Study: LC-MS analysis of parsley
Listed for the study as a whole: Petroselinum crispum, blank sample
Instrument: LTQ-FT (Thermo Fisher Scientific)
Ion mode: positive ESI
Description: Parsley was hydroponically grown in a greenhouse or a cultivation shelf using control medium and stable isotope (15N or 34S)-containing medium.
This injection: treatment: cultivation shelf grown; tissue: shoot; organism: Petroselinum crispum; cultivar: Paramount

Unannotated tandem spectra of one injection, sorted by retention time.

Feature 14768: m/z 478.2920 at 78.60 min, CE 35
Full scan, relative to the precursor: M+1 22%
m/e:
337.3070; 460.3390
Height:
100; 4

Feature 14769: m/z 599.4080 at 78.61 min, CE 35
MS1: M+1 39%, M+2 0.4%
m/e:
203.1385; 204.1770; 209.1173; 211.1273; 221.1313; 222.0870; 223.1171; 235.1977; 247.2717; 248.1633; 300.3531; 366.3814; 373.0095; 391.4101; 392.3422; 419.5140; 420.3725; 427.4969; 428.4669; 454.4687; 507.2911; 508.3985; 509.5225; 526.4061; 544.3677; 564.5278; 582.4798; 583.4757
Height:
8; 8; 7; 7; 100; 69; 7; 7; 6; 9; 9; 7; 7; 23; 38; 7; 16; 7; 24; 7; 14; 48; 7; 6; 7; 10; 67; 18

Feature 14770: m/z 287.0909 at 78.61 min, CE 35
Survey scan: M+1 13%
m/e:
201.0072; 202.2422; 203.0399
Height:
4; 8; 100

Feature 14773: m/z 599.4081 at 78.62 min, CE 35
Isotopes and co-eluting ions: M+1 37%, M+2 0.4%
m/e:
181.1583; 203.1666; 207.1836; 211.1737; 221.0935; 222.1102; 247.2061; 281.1794; 287.3406; 298.7557; 299.3604; 327.3334; 359.2662; 365.3228; 373.3416; 391.2645; 392.3184; 401.3469; 419.4139; 427.4433; 428.4764; 441.4198; 507.3688; 508.3728; 543.5149; 563.4972; 581.5074; 582.6154
Height:
5; 10; 4; 7; 100; 9; 8; 5; 4; 4; 11; 4; 4; 10; 8; 27; 7; 5; 13; 16; 5; 8; 39; 9; 4; 6; 39; 13

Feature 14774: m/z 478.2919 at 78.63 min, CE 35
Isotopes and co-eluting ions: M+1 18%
m/e:
337.3097; 460.2813
Height:
100; 4

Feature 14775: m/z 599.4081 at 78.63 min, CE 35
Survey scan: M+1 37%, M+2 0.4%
m/e:
181.1320; 203.1304; 204.2455; 207.1292; 211.1449; 221.0768; 222.1263; 223.2325; 247.2045; 299.3007; 300.2360; 301.3263; 374.3710; 391.3364; 392.3048; 419.2338; 420.3933; 427.4241; 428.4696; 442.3959; 507.5020; 508.4262; 509.5460; 526.4692; 544.3489; 564.5648; 582.5021; 583.5806
Height:
8; 12; 6; 6; 6; 100; 51; 7; 8; 18; 9; 6; 12; 21; 40; 7; 17; 12; 20; 5; 14; 58; 9; 7; 7; 11; 80; 16

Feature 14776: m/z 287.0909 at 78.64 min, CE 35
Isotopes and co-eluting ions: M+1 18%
m/e:
200.9760; 202.1536; 202.9989
Height:
4; 7; 100

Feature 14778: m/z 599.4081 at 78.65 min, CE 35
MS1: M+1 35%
m/e:
181.0696; 182.9889; 197.1771; 203.0768; 207.1863; 208.9831; 211.1681; 221.0800; 235.2557; 247.2600; 249.2929; 281.2665; 287.3473; 299.2299; 301.2575; 325.1855; 364.7100; 365.3590; 373.3276; 391.3033; 401.4133; 418.9041; 427.4512; 453.4834; 507.4998; 525.4131; 563.5314; 581.5790
Height:
4; 4; 4; 16; 7; 5; 5; 100; 4; 12; 4; 5; 4; 14; 6; 3; 4; 5; 8; 36; 4; 4; 26; 4; 33; 5; 5; 30

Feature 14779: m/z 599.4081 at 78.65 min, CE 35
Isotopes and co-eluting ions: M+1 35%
m/e:
181.0988; 183.1000; 203.1317; 207.0923; 209.1874; 211.2047; 221.0991; 222.2095; 233.1742; 247.1551; 299.2601; 325.3425; 347.4213; 365.1943; 373.3361; 391.3754; 392.3430; 419.3051; 427.3773; 428.3442; 441.4347; 453.3183; 507.3453; 508.5229; 543.3643; 563.4254; 581.4494; 582.5164
Height:
5; 6; 12; 7; 5; 6; 100; 13; 4; 8; 17; 5; 4; 10; 6; 40; 9; 13; 21; 6; 4; 4; 44; 12; 8; 11; 43; 16

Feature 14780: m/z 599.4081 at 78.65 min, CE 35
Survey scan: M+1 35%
m/e:
203.1660; 207.0785; 209.1653; 221.0785; 222.1847; 223.2271; 247.1687; 248.2189; 299.2574; 300.2824; 366.4081; 374.3740; 391.3558; 392.3362; 393.3155; 419.3885; 420.3123; 427.3816; 428.4364; 442.3845; 507.4620; 508.3608; 509.4763; 544.4688; 564.4016; 565.4206; 582.4493; 583.6027
Height:
10; 9; 10; 100; 71; 7; 10; 9; 6; 15; 7; 7; 24; 38; 7; 6; 21; 11; 20; 7; 10; 50; 12; 10; 13; 7; 67; 15

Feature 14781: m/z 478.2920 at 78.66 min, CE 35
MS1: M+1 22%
m/e:
337.3177; 460.3036
Height:
100; 3

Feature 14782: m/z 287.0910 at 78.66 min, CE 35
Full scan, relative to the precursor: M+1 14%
m/e:
200.9887; 202.0816; 203.0471
Height:
3; 7; 100

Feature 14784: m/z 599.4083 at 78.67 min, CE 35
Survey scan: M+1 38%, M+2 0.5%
m/e:
185.1861; 203.1098; 207.1490; 209.1250; 211.1394; 221.1589; 235.2096; 247.1554; 251.1571; 281.2956; 287.2845; 299.2259; 301.2353; 325.2878; 347.3723; 365.4039; 373.2915; 391.2837; 401.4069; 419.3322; 425.3508; 427.4467; 441.4966; 453.4236; 507.4981; 543.4689; 563.5547; 581.4501
Height:
4; 13; 4; 7; 7; 100; 3; 12; 3; 4; 4; 16; 4; 5; 4; 6; 4; 35; 4; 13; 3; 19; 6; 5; 37; 6; 6; 39

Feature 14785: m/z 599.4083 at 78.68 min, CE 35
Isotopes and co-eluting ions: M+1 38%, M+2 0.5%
m/e:
180.9850; 203.2057; 207.1560; 211.2463; 221.0636; 222.1898; 247.2220; 281.2379; 287.2906; 299.3138; 365.1976; 373.4105; 391.3215; 392.3383; 418.8428; 419.4554; 427.3563; 428.3881; 441.4480; 453.4305; 507.4283; 508.5026; 525.5053; 543.4297; 544.4087; 563.5076; 581.4719; 582.4837
Height:
7; 11; 7; 6; 100; 15; 9; 6; 5; 11; 9; 6; 35; 11; 5; 12; 19; 5; 7; 5; 49; 8; 5; 8; 5; 5; 43; 19

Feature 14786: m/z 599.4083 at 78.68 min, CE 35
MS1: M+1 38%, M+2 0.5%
m/e:
180.9761; 203.1882; 204.1946; 207.2124; 221.0916; 222.1340; 223.2404; 247.2364; 248.1700; 287.2013; 299.0986; 300.1999; 365.2943; 390.7384; 391.3536; 392.3883; 393.3839; 419.3891; 420.4959; 428.3448; 507.5718; 508.4461; 509.4698; 526.4053; 544.4753; 564.5306; 582.4694; 583.4494
Height:
6; 10; 5; 6; 100; 61; 7; 7; 7; 6; 7; 9; 6; 8; 14; 38; 8; 7; 17; 15; 10; 46; 10; 8; 8; 10; 68; 21

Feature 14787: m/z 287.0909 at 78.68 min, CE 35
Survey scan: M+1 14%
m/e:
200.9979; 202.0274; 203.0067
Height:
4; 5; 100

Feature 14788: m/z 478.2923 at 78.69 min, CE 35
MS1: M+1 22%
m/e:
337.2971; 460.3596
Height:
100; 5

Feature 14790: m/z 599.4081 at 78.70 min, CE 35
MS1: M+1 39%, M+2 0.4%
m/e:
181.1596; 183.0924; 190.9995; 203.0763; 207.1745; 209.1318; 211.2418; 221.0809; 247.1576; 261.3057; 281.2958; 287.2963; 299.2913; 301.3134; 347.3025; 365.3032; 373.3036; 391.2694; 419.2994; 427.4495; 441.3492; 453.4493; 507.4533; 525.4240; 543.4147; 545.3951; 563.7396; 581.4542
Height:
5; 6; 4; 15; 7; 8; 5; 100; 11; 4; 4; 5; 15; 3; 4; 9; 6; 35; 14; 27; 6; 4; 32; 6; 5; 4; 5; 39

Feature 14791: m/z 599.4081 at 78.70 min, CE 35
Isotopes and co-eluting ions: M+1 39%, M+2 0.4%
m/e:
181.0926; 203.1641; 207.2219; 209.1202; 211.2073; 221.0676; 222.1784; 247.1738; 281.1449; 299.1889; 301.2369; 365.3791; 373.3588; 391.2731; 392.3820; 401.3677; 413.3517; 419.2829; 427.3877; 428.2809; 441.4514; 453.4772; 507.3752; 508.3671; 525.3967; 563.4780; 581.4465; 582.4968
Height:
4; 12; 5; 4; 6; 100; 6; 8; 5; 14; 4; 5; 5; 38; 7; 6; 5; 13; 18; 5; 5; 4; 41; 12; 5; 5; 34; 13

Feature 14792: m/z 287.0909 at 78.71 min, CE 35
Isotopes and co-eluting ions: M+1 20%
m/e:
201.0041; 202.1302; 203.0325
Height:
4; 7; 100

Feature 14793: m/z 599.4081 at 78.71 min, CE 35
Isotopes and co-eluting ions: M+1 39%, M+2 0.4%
m/e:
181.1129; 184.2190; 203.1477; 204.1668; 207.1345; 221.0723; 222.1873; 223.1777; 247.0696; 299.3111; 300.2414; 365.3315; 366.3635; 373.3690; 391.3297; 392.3072; 393.4193; 419.2348; 420.4307; 428.4714; 454.5331; 507.0578; 508.3552; 509.6174; 526.5244; 564.5680; 582.4868; 583.4187
Height:
6; 6; 14; 8; 6; 100; 51; 7; 9; 12; 9; 7; 6; 6; 21; 30; 10; 7; 16; 21; 7; 11; 64; 7; 9; 9; 68; 12

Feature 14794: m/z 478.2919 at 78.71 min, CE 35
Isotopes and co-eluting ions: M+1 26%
m/e:
337.3047; 460.2766
Height:
100; 6

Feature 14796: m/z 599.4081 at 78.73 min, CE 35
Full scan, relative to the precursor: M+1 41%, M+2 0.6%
m/e:
181.2235; 183.0467; 195.1413; 203.0572; 207.1218; 211.1828; 221.1704; 235.1071; 247.1821; 263.1049; 265.2256; 275.1400; 281.2036; 299.1785; 301.3340; 307.3007; 365.3055; 373.3351; 391.3223; 401.3277; 419.4497; 427.3530; 441.3942; 507.4022; 525.4776; 543.4461; 563.4768; 581.4885
Height:
6; 5; 4; 14; 6; 8; 100; 4; 11; 5; 4; 4; 5; 16; 5; 4; 6; 6; 38; 5; 9; 22; 6; 38; 4; 6; 8; 39

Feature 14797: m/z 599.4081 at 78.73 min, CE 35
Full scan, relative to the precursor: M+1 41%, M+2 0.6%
m/e:
181.2091; 185.1605; 203.1693; 207.1624; 209.2329; 211.2109; 221.1441; 222.1419; 247.2217; 261.2417; 281.1458; 299.2598; 311.2631; 364.8071; 391.3492; 392.3662; 419.2659; 427.3871; 428.3382; 441.4958; 453.4539; 507.3662; 508.4006; 525.5598; 543.3181; 563.5264; 581.4688; 582.5928
Height:
4; 4; 11; 6; 4; 6; 100; 11; 10; 4; 4; 14; 4; 4; 39; 5; 14; 18; 4; 5; 4; 44; 9; 5; 4; 10; 41; 12

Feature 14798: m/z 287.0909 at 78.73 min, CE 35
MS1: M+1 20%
m/e:
201.0264; 203.0240
Height:
3; 100

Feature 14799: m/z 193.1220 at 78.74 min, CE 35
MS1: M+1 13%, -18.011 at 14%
m/e:
90.9442; 105.0326; 123.0527; 136.9690; 147.0148; 149.1368; 165.0160; 175.0592
Height:
3; 10; 7; 20; 100; 3; 5; 46

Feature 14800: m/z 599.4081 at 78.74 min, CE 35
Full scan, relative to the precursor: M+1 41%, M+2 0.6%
m/e:
202.9874; 204.1619; 221.1125; 222.0851; 223.1376; 248.3136; 287.2534; 299.2539; 300.2745; 365.3146; 374.3289; 391.3446; 392.2413; 402.4145; 419.4383; 420.4285; 427.2471; 428.4720; 442.4680; 454.4838; 507.7264; 508.4257; 509.5289; 526.4765; 544.5059; 564.4819; 582.4597; 583.5262
Height:
10; 9; 100; 70; 7; 11; 7; 12; 12; 9; 8; 25; 45; 7; 10; 17; 13; 22; 12; 6; 18; 59; 7; 7; 10; 22; 61; 17

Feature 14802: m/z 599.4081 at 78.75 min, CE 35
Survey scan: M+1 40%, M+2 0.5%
m/e:
181.1546; 183.1369; 185.0979; 203.1742; 207.1932; 209.0732; 211.2588; 221.0785; 247.1597; 281.2390; 287.2904; 299.2790; 301.2512; 311.0955; 347.3388; 365.3267; 373.2412; 391.2624; 413.3289; 419.3255; 427.4062; 441.4346; 453.3999; 507.4992; 525.3943; 543.4872; 563.5212; 581.4450
Height:
5; 6; 4; 13; 7; 7; 4; 100; 10; 4; 7; 15; 4; 4; 4; 8; 10; 35; 4; 11; 26; 7; 5; 42; 8; 5; 8; 45

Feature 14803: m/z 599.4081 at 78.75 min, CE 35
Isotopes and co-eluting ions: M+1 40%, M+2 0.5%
m/e:
181.0910; 203.1676; 207.0767; 211.2491; 221.1124; 222.2201; 247.1960; 261.3099; 287.3428; 299.2282; 301.3128; 327.3920; 365.2289; 373.3649; 391.3462; 392.2887; 419.3837; 427.3453; 428.3770; 441.4690; 453.4789; 507.3800; 508.4041; 525.4653; 543.4672; 563.4709; 581.4387; 582.5948
Height:
5; 11; 5; 6; 100; 10; 10; 6; 5; 13; 4; 4; 9; 6; 36; 7; 12; 23; 6; 5; 5; 42; 10; 5; 6; 7; 42; 16

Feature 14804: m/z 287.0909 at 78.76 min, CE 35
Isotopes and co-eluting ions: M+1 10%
m/e:
200.9943; 202.0758; 203.0200; 215.0638
Height:
4; 6; 100; 2

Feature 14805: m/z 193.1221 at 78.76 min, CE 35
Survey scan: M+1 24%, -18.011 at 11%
m/e:
91.0371; 104.9881; 121.0862; 123.0549; 136.9734; 147.0398; 149.1483; 165.1023; 175.0004
Height:
2; 10; 2; 6; 18; 100; 4; 6; 44

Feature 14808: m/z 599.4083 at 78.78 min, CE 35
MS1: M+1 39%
m/e:
183.0906; 203.0798; 207.2464; 209.2230; 211.1489; 221.0867; 225.1619; 233.0966; 235.1374; 247.2620; 281.1096; 287.1825; 299.2512; 301.0967; 347.3266; 365.4016; 373.3385; 387.3976; 389.3168; 391.3932; 419.3856; 427.3624; 441.3918; 453.3943; 507.3438; 525.4433; 563.5673; 581.5342
Height:
6; 19; 6; 9; 6; 100; 5; 5; 4; 11; 6; 6; 16; 5; 5; 9; 8; 6; 4; 43; 17; 30; 5; 8; 45; 4; 10; 46

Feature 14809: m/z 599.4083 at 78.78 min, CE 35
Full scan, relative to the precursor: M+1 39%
m/e:
181.0934; 183.0764; 203.2025; 207.1420; 209.1991; 211.2037; 221.1210; 222.1953; 247.1364; 287.3390; 299.2393; 365.3223; 373.3255; 391.3053; 392.3715; 401.3349; 419.3447; 427.3566; 428.4679; 441.4360; 453.3619; 507.3541; 508.4863; 543.3890; 563.4622; 564.6248; 581.4664; 582.4792
Height:
5; 5; 14; 5; 7; 4; 100; 9; 7; 5; 14; 11; 7; 34; 8; 4; 15; 16; 5; 5; 4; 42; 11; 7; 10; 4; 39; 14

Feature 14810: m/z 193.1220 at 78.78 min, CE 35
m/e:
91.0503; 105.0474; 122.9305; 137.0507; 147.0437; 149.0270; 165.1443; 175.0596
Height:
3; 10; 6; 20; 100; 4; 5; 46

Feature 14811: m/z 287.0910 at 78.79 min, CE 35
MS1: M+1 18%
m/e:
201.0244; 202.0273; 203.0272; 215.1158
Height:
3; 5; 100; 2

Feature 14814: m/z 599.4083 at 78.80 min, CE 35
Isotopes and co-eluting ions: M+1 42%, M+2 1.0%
m/e:
185.1062; 203.1666; 207.1453; 211.1973; 221.0713; 235.0466; 239.2493; 247.1629; 287.3394; 299.2581; 301.2784; 311.2684; 335.2123; 365.4122; 373.3229; 389.3141; 391.3683; 401.4833; 419.3430; 427.4513; 441.4557; 453.4019; 507.3650; 525.4822; 543.6023; 563.5043; 580.9540; 581.5772
Height:
6; 15; 6; 4; 100; 5; 5; 12; 5; 15; 6; 5; 4; 5; 6; 4; 34; 6; 11; 21; 7; 4; 43; 5; 7; 8; 6; 34

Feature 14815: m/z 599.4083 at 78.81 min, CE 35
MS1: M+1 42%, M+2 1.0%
m/e:
203.1614; 207.0491; 209.1244; 211.1488; 221.0976; 222.2273; 247.1209; 299.2096; 311.2901; 327.2361; 365.1401; 373.4316; 391.2881; 392.3448; 401.3444; 419.2955; 425.2018; 427.3486; 428.4012; 441.3636; 453.3840; 507.3701; 508.4907; 525.4550; 543.4360; 563.5009; 581.4691; 582.4418
Height:
11; 5; 8; 4; 100; 8; 10; 14; 5; 6; 11; 10; 34; 8; 5; 10; 5; 20; 4; 7; 5; 49; 8; 6; 7; 9; 44; 20

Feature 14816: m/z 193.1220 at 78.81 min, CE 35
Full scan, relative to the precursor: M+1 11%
m/e:
91.0128; 104.9588; 123.0218; 136.9373; 147.0025; 149.1144; 165.1803; 175.0323
Height:
4; 9; 4; 20; 100; 5; 6; 43

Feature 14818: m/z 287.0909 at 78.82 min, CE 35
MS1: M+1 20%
m/e:
200.9814; 202.0974; 203.0209
Height:
4; 6; 100

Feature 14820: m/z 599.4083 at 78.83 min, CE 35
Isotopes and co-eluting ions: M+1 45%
m/e:
183.1984; 203.1920; 207.2105; 209.1913; 211.1822; 221.0762; 225.2229; 235.1688; 247.1454; 263.2391; 281.1725; 299.2715; 309.2005; 311.1760; 347.3558; 365.3308; 373.3635; 389.3384; 391.3931; 401.4344; 419.2908; 427.4184; 441.4358; 506.8125; 507.4359; 525.3610; 563.5228; 581.4559
Height:
7; 11; 8; 5; 4; 100; 4; 5; 9; 5; 5; 15; 4; 5; 5; 6; 5; 6; 39; 4; 13; 24; 6; 6; 47; 6; 11; 46

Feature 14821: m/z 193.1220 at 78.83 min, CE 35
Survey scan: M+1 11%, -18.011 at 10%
m/e:
90.9401; 104.9825; 122.9759; 137.0655; 146.9946; 149.0191; 165.0479; 175.1145
Height:
3; 9; 5; 20; 100; 4; 6; 43

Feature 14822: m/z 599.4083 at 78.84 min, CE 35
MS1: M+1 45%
m/e:
181.1089; 185.1599; 203.1213; 207.1898; 209.1523; 211.0689; 221.0747; 222.1070; 247.2296; 281.1975; 287.3481; 299.2317; 327.3719; 347.2166; 365.2987; 373.3681; 391.3239; 392.3902; 419.4088; 426.8361; 427.4363; 428.3385; 441.4127; 507.4347; 508.4734; 563.4885; 581.5316; 582.5170
Height:
6; 6; 12; 10; 6; 5; 100; 14; 11; 6; 6; 15; 5; 5; 8; 10; 39; 8; 10; 5; 15; 5; 10; 57; 19; 8; 49; 20

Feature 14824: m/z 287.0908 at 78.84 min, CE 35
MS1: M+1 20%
m/e:
201.0043; 202.9359
Height:
3; 100

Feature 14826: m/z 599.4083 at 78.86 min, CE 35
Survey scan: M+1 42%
m/e:
191.1848; 203.1126; 207.1861; 209.1362; 211.1326; 221.1590; 233.2198; 235.2411; 247.1870; 281.2635; 287.2950; 289.2841; 299.1768; 301.1781; 325.3740; 327.3054; 365.3864; 373.4476; 391.3545; 419.3274; 427.3898; 441.4940; 453.4503; 507.3829; 525.3145; 543.3586; 563.6060; 581.4704
Height:
4; 12; 5; 7; 5; 100; 5; 4; 12; 6; 4; 4; 12; 4; 4; 4; 8; 6; 35; 16; 23; 6; 5; 55; 6; 7; 13; 46

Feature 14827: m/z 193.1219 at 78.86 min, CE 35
m/e:
91.0186; 93.0285; 105.0858; 121.0764; 123.0758; 137.0311; 147.0455; 149.1290; 165.0520; 175.0888
Height:
2; 2; 9; 2; 5; 16; 100; 4; 6; 42

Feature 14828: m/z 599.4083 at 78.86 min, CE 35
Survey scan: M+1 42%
m/e:
180.9421; 183.0587; 185.1474; 203.1428; 207.1828; 211.2618; 221.0761; 222.2191; 247.1697; 281.3009; 285.1548; 287.1301; 299.3174; 365.4324; 373.2878; 391.2590; 392.3254; 401.3698; 419.4359; 427.3259; 428.3985; 441.4243; 507.3640; 508.3631; 543.4155; 563.5038; 581.4749; 582.4908
Height:
4; 5; 5; 11; 8; 4; 100; 9; 11; 5; 5; 10; 12; 7; 8; 33; 8; 5; 15; 20; 7; 5; 47; 16; 5; 9; 40; 14

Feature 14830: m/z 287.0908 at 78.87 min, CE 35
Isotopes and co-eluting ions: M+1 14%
m/e:
200.9991; 202.1346; 203.0317
Height:
4; 6; 100

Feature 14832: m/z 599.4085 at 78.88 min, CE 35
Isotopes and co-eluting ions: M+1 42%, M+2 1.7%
m/e:
183.2226; 189.1734; 203.1937; 207.2274; 209.0197; 211.1270; 221.1139; 235.0472; 247.2516; 273.0372; 287.3093; 299.3495; 301.3021; 325.4011; 365.4333; 373.4000; 377.4399; 387.2551; 391.4555; 419.4754; 427.3401; 441.4180; 453.3561; 507.4451; 525.5836; 543.3874; 563.5347; 581.4467
Height:
4; 4; 9; 6; 10; 7; 100; 4; 10; 6; 6; 12; 5; 5; 8; 5; 4; 5; 33; 12; 25; 6; 5; 56; 4; 6; 10; 45

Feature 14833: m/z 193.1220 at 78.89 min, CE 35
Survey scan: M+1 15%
m/e:
90.9776; 105.0801; 122.9779; 137.0767; 147.0356; 149.1435; 165.1165; 175.1045
Height:
3; 9; 6; 18; 100; 5; 5; 43

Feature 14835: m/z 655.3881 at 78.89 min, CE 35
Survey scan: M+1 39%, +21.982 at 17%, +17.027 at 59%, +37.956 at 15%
m/e:
265.2426; 274.2135; 297.2324; 323.2614; 331.2198; 349.3560; 356.0240; 423.1411; 483.4316; 511.4549; 520.4720; 536.0825; 555.4973; 566.4445; 588.5833; 591.0395; 595.2049; 609.5092; 611.4824; 612.3580; 619.5997; 623.4511; 632.2513; 633.2303; 636.5355; 637.4072; 638.2799; 645.8209
Height:
8; 9; 8; 16; 13; 10; 7; 15; 12; 13; 13; 9; 8; 8; 12; 14; 20; 15; 22; 11; 10; 9; 21; 22; 100; 75; 9; 12

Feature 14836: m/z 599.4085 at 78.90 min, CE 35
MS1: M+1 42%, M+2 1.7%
m/e:
181.1921; 203.1740; 207.1528; 209.1619; 211.1755; 221.0841; 222.0430; 247.0376; 263.1950; 287.2471; 299.2660; 301.2681; 313.3023; 343.2863; 373.2720; 391.2676; 392.4274; 419.3497; 427.4393; 428.4799; 441.3119; 507.4518; 508.5319; 525.3828; 543.4644; 563.4639; 581.4792; 582.5441
Height:
6; 9; 8; 7; 6; 100; 11; 12; 5; 5; 17; 4; 4; 5; 9; 31; 10; 13; 23; 7; 9; 53; 22; 6; 5; 10; 58; 11
